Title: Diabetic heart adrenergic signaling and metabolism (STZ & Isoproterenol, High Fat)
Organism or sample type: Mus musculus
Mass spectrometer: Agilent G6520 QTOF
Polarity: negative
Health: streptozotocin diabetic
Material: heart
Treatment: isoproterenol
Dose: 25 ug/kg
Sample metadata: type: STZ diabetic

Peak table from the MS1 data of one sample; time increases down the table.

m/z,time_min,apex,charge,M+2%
352.850,10.63,2.1e3,-,-
236.018,10.63,9.8e2,-,-
166.947,10.63,9.3e2,-,-
117.023,10.63,9.2e2,-,-
288.876,10.63,8.7e2,-,-
72.989,10.63,8.0e2,-,-
87.004,10.64,3.4e3,-,-
150.991,10.64,3.0e3,-,-
228.922,10.64,2.9e3,-,-
180.918,10.64,2.9e3,-,-
238.875,10.64,2.7e3,-,-
216.963,10.64,2.6e3,-,-
294.891,10.64,2.0e3,-,-
248.884,10.64,1.6e3,-,-
410.807,10.64,1.4e3,-,-
400.854,10.64,1.3e3,-,-
392.841,10.64,1.1e3,-,-
412.800,10.64,8.3e2,-,-
280.968,10.64,8.0e2,-,-
190.984,10.66,1.6e3,-,-
208.950,10.66,1.5e3,-,-
256.953,10.66,1.4e3,-,-
232.991,10.66,8.7e2,-,-
223.009,10.68,4.5e3,1,-
172.013,10.68,1.8e3,-,-
244.991,10.68,1.4e3,-,-
144.962,10.68,1.1e3,-,-
168.999,10.68,9.7e2,-,-
257.060,10.68,9.7e2,-,-
293.023,10.69,3.2e3,-,-
143.044,10.69,1.8e3,-,-
168.957,10.69,1.8e3,-,-
997.534,10.69,1.1e3,1,-
362.804,10.69,1.1e3,-,-
166.943,10.69,1.0e3,-,-
256.950,10.69,9.7e2,-,-
130.078,10.69,9.4e2,-,-
170.953,10.69,9.1e2,-,-
397.062,10.69,8.0e2,-,-
922.588,10.71,4.7e3,1,25
130.044,10.73,1.9e3,-,-
262.863,10.73,9.7e2,-,-
160.990,10.74,1.2e3,-,-
164.029,10.74,8.1e2,-,-
198.883,10.76,2.8e3,-,-
135.038,10.76,1.2e3,-,-
185.035,10.78,3.3e3,-,-
81.028,10.78,2.0e3,-,-
229.058,10.78,1.2e3,-,-
245.075,10.78,8.7e2,-,-
296.833,10.78,8.5e2,-,-
936.606,10.78,8.3e2,1,-
125.014,10.79,3.0e3,-,-
57.032,10.79,1.0e3,-,-
278.060,10.79,8.6e2,-,-
162.984,10.79,8.5e2,-,-
279.056,10.81,3.4e3,-,-
286.880,10.81,2.0e3,-,-
137.028,10.81,1.9e3,-,-
288.055,10.81,8.1e2,-,-
383.100,10.83,3.7e3,1,-
286.051,10.83,1.8e3,-,-
182.915,10.83,1.3e3,-,-
983.530,10.83,1.2e3,1,-
946.483,10.83,8.7e2,-,-
354.844,10.83,8.7e2,-,-
405.125,10.84,1.1e3,-,-
289.049,10.84,8.4e2,-,-
443.110,10.84,8.4e2,-,-
302.045,10.86,1.3e3,-,-
248.960,10.86,1.1e3,-,-
99.003,10.88,1.4e3,-,-
134.040,10.88,1.2e3,-,-
204.960,10.88,1.2e3,-,-
198.953,10.88,9.4e2,-,-
172.089,10.89,1.9e3,-,-
150.014,10.89,1.8e3,-,-
302.119,10.89,9.6e2,-,-
176.975,10.91,1.6e3,-,-
162.953,10.91,1.5e3,-,-
126.008,10.91,1.4e3,-,-
878.561,10.93,1.1e3,1,28
864.542,10.94,1.1e3,-,-
180.998,10.94,1.0e3,-,-
74.021,10.94,9.9e2,-,-
248.964,10.94,9.3e2,-,-
160.053,10.96,2.8e3,-,-
216.079,10.96,1.3e3,-,-
116.029,10.96,1.3e3,-,-
130.080,10.96,1.0e3,-,-
846.464,10.96,9.6e2,-,-
420.078,10.96,9.4e2,-,-
120.032,10.96,8.7e2,-,-
558.345,10.98,1.9e3,-,-
334.008,10.99,1.9e3,-,-
144.023,10.99,9.7e2,-,-
1112.616,10.99,8.9e2,1,-
516.138,10.99,8.0e2,-,-
300.094,11.01,4.2e3,-,-
298.031,11.01,3.6e3,-,-
